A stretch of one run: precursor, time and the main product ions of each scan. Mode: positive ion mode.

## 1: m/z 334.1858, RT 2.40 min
(97.0725,23)
(101.1257,22)
(109.0739,22)
(113.1189,18)
(125.0124,14)
(131.0819,10)
(149.0597,22)
(157.1069,23)
(167.1439,8)
(169.1465,15)
(171.1270,24)
(204.0879,8)
(246.1669,8)
(276.1906,9)
(290.3012,10)
(299.1861,9)
(316.2712,85)
(317.1435,100)

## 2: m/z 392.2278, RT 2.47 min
(97.1221,12)
(99.0455,17)
(111.1241,9)
(113.0997,10)
(115.0373,7)
(123.1275,6)
(157.0851,13)
(171.0911,5)
(320.2547,100)
(332.2460,6)
(337.0184,69)
(348.2225,32)
(356.1158,7)
(357.2618,16)
(373.3543,15)
(374.3142,52)
(375.1753,45)
(384.3117,9)

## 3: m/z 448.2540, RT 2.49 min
(97.1350,13)
(99.0620,17)
(111.0719,14)
(113.0441,13)
(114.9785,21)
(123.1005,12)
(125.1691,10)
(141.1761,9)
(157.0244,13)
(169.0758,32)
(204.2126,14)
(301.2392,9)
(318.1902,36)
(393.2157,10)
(412.4470,10)
(413.3517,16)
(430.4117,45)
(431.2219,100)

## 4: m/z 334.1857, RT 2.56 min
(97.1158,35)
(99.0955,20)
(101.0613,35)
(109.0706,20)
(113.1343,18)
(123.0899,11)
(141.0156,8)
(143.1191,12)
(149.0598,18)
(157.1874,18)
(167.1309,21)
(169.1075,29)
(171.0484,26)
(204.1700,12)
(215.1657,20)
(299.1887,15)
(316.2120,73)
(317.1686,100)

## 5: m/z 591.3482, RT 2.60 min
(289.1787,13)
(307.0694,13)
(347.2475,15)
(401.3725,13)
(403.2715,14)
(419.2397,12)
(461.3132,73)
(477.2964,22)
(493.0634,35)
(497.4263,13)
(503.3135,33)
(509.2910,15)
(531.2693,24)
(533.3088,32)
(545.4808,16)
(556.2955,17)
(573.1859,100)
(574.4600,30)

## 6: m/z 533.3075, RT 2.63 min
(265.1407,8)
(329.2363,9)
(343.1681,10)
(345.2037,8)
(347.1942,10)
(363.3181,12)
(403.3123,35)
(413.1631,9)
(419.2429,12)
(445.2581,12)
(451.2108,13)
(459.0696,8)
(473.2623,36)
(475.2034,25)
(498.2968,16)
(515.2122,66)
(516.2568,34)
(524.9213,100)

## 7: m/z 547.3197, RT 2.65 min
(133.1121,20)
(177.1174,17)
(310.9366,17)
(374.1337,16)
(417.3012,68)
(433.2192,23)
(443.2587,18)
(447.2796,18)
(459.3856,34)
(465.0658,47)
(485.4083,24)
(487.1987,53)
(489.1712,36)
(503.2812,35)
(528.4917,25)
(529.3586,100)
(530.4291,52)
(536.1598,23)

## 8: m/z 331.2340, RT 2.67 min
(185.1666,100)
(187.1389,9)
(199.1508,20)
(256.1996,12)

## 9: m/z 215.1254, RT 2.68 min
(81.0964,5)
(159.0213,6)
(169.2037,42)
(173.1219,22)
(183.1016,19)
(197.2082,100)

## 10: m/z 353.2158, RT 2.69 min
(123.0979,9)
(169.1659,13)
(181.1478,5)
(195.1986,5)
(207.1295,6)
(209.1324,8)
(223.0952,12)
(237.1654,8)
(239.1025,7)
(252.2701,5)
(265.1567,15)
(279.2491,6)
(291.1342,5)
(293.1215,16)
(295.2206,9)
(307.1884,5)
(321.1982,100)
(335.2632,28)

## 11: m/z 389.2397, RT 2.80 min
(116.0621,2)
(185.1330,5)
(199.1528,18)
(211.0447,2)
(243.1761,11)
(245.1624,2)
(274.2643,2)
(288.2380,100)
(314.2308,7)
(357.2456,7)

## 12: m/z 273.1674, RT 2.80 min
(137.1363,10)
(155.1942,10)
(159.1346,21)
(165.1801,12)
(173.1625,56)
(183.1678,10)
(185.1587,39)
(191.1073,13)
(199.2562,13)
(213.1260,49)
(215.0977,12)
(227.1727,37)
(229.1472,10)
(231.2278,16)
(241.1896,30)
(245.2885,22)
(255.1732,100)
(256.1525,40)

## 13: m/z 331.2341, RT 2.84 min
(185.1277,100)
(187.1819,8)
(199.1282,20)
(256.1869,11)

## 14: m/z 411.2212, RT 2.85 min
(123.0009,25)
(137.0185,20)
(179.1678,26)
(223.0660,37)
(237.0988,22)
(253.1992,18)
(267.1489,23)
(279.2004,32)
(281.2155,45)
(293.1367,18)
(323.1796,47)
(329.1477,46)
(337.2187,34)
(351.2620,46)
(353.2468,20)
(365.3385,21)
(379.2068,35)
(393.2694,100)

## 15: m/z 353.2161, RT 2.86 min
(123.1008,15)
(137.0682,13)
(165.1154,12)
(179.1726,11)
(181.0792,13)
(209.1002,13)
(223.1038,21)
(237.0866,17)
(239.1013,17)
(253.1908,16)
(265.2416,32)
(279.1778,11)
(293.1777,41)
(295.0869,17)
(307.1392,22)
(317.1967,13)
(321.1461,69)
(335.1820,100)

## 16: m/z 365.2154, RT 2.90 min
(123.0715,9)
(193.1730,15)
(235.2315,11)
(251.2066,21)
(252.2747,18)
(264.2333,13)
(265.1939,15)
(277.2834,22)
(278.3235,10)
(291.2365,8)
(305.2190,34)
(307.2234,25)
(319.1949,14)
(321.2794,8)
(329.3076,14)
(333.2674,38)
(346.3488,9)
(347.2872,100)

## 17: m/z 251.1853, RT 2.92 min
(58.9952,41)
(101.0734,5)
(109.0575,4)
(115.0466,5)
(117.1075,100)
(123.1028,17)
(135.1090,14)
(137.1711,4)
(163.1035,5)
(167.1328,3)
(175.1435,85)
(191.1962,12)
(193.1082,29)
(195.1355,3)
(205.1565,9)
(209.0780,21)
(215.1903,7)
(233.1402,86)

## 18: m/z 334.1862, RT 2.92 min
(97.0645,75)
(99.0438,82)
(147.8353,33)
(158.8016,29)
(169.0866,41)
(170.9398,31)
(185.1288,57)
(186.1329,100)
(186.9125,56)
(187.1346,95)
(188.1366,78)
(189.1481,32)
(252.9575,29)
(258.9291,30)
(274.1826,36)
(291.7427,32)
(301.1664,56)
(316.1902,73)

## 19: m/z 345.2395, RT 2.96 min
(116.0706,45)
(117.0739,22)
(118.0749,9)
(129.0553,2)
(159.1741,3)
(179.8244,2)
(193.9080,3)
(199.1450,7)
(200.1471,7)
(200.1686,2)
(201.1604,74)
(202.1637,97)
(203.1660,100)
(213.8614,3)
(299.3678,2)
(345.2400,72)

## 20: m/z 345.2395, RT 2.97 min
(116.1322,4)
(160.1085,2)
(199.1063,3)
(200.1706,4)
(201.1358,66)
(202.1591,100)
(203.1912,70)

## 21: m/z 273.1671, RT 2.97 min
(97.1260,5)
(99.0703,6)
(151.1451,7)
(159.1457,4)
(161.0364,5)
(163.1982,5)
(165.0406,8)
(175.1597,5)
(178.2084,8)
(183.2040,4)
(185.1832,39)
(189.1898,6)
(213.2054,20)
(215.1531,34)
(231.2010,25)
(245.2525,18)
(255.2094,100)
(256.1965,59)

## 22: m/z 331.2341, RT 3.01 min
(185.1446,100)
(187.1648,10)
(199.1498,18)
(256.1835,13)
(313.1046,3)

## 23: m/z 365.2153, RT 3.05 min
(123.1300,7)
(193.1605,7)
(195.1698,5)
(207.2107,6)
(235.2301,9)
(249.2134,5)
(251.2017,8)
(265.2622,9)
(277.1470,10)
(305.1912,18)
(307.2487,14)
(319.2213,19)
(321.2876,5)
(323.3140,6)
(329.3101,16)
(333.2876,8)
(347.2004,100)
(348.1674,6)

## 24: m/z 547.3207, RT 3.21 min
(123.0573,11)
(311.2826,10)
(327.2478,13)
(357.3126,17)
(417.3221,43)
(427.3254,14)
(447.3483,9)
(449.0931,24)
(459.4225,15)
(487.3510,28)
(489.3923,15)
(501.3629,15)
(503.3780,15)
(511.4853,11)
(512.4275,20)
(528.6308,25)
(529.4114,100)
(530.4752,58)

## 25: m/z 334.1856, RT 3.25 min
(97.1301,28)
(109.0867,18)
(111.1522,18)
(115.1555,22)
(123.1198,16)
(124.9542,9)
(149.1256,24)
(157.1154,23)
(164.1811,8)
(167.0793,17)
(169.1757,19)
(171.1775,35)
(187.2410,8)
(204.2036,12)
(274.1894,14)
(299.2047,11)
(316.2668,53)
(317.1280,100)

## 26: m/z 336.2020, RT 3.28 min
(101.1335,13)
(113.1145,7)
(115.1362,12)
(123.1132,16)
(138.1312,6)
(157.2048,7)
(164.1090,16)
(218.0915,12)
(222.2059,18)
(248.2499,14)
(276.2393,10)
(278.2879,13)
(290.2461,11)
(300.3138,16)
(301.2513,12)
(308.2466,8)
(318.2239,100)
(319.2438,48)

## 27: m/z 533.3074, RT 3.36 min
(211.0928,11)
(269.2055,12)
(343.2586,12)
(403.2411,41)
(413.3354,13)
(435.2098,15)
(445.3468,20)
(457.4505,12)
(459.3383,18)
(473.3892,40)
(475.3282,13)
(489.2793,15)
(497.4398,24)
(498.2912,17)
(515.2507,100)
(516.2800,64)
(521.8015,25)
(524.7013,84)

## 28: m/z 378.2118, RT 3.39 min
(97.0945,41)
(99.1152,61)
(101.0948,43)
(109.1499,12)
(115.0812,45)
(125.1521,9)
(139.1793,12)
(141.1548,21)
(142.1497,16)
(155.1999,15)
(157.1691,39)
(231.2707,9)
(289.3459,11)
(318.2349,15)
(327.1672,9)
(343.0509,23)
(360.1256,100)
(361.2589,59)

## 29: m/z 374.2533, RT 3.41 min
(86.1201,39)
(99.0608,2)
(113.0445,21)
(141.0277,2)
(146.1066,100)
(169.2187,4)
(187.1225,10)
(188.0961,3)
(227.2095,2)
(297.1314,5)
(302.2457,3)
(311.2451,3)
(339.2568,8)
(356.3474,13)
(357.2415,47)

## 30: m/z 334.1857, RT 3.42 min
(97.0918,21)
(99.1261,10)
(101.1160,29)
(109.1484,18)
(111.1422,13)
(115.1506,25)
(125.1156,11)
(149.1369,26)
(157.1182,22)
(167.1533,15)
(169.1425,26)
(171.0957,37)
(257.0872,12)
(271.2698,10)
(274.3167,22)
(299.2567,22)
(316.1451,54)
(317.1986,100)

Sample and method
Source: Homo sapiens
Instrument: LTQ Orbitrap Velos
This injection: time: 8 h; material: hepatocarcinoma cell line cells; treatment: mock infection (no virus); method: lipidomics LC-MS/MS positive mode, LTQ Orbitrap Velos; extract: chloroform/methanol lipid phase (MPLEx)
Data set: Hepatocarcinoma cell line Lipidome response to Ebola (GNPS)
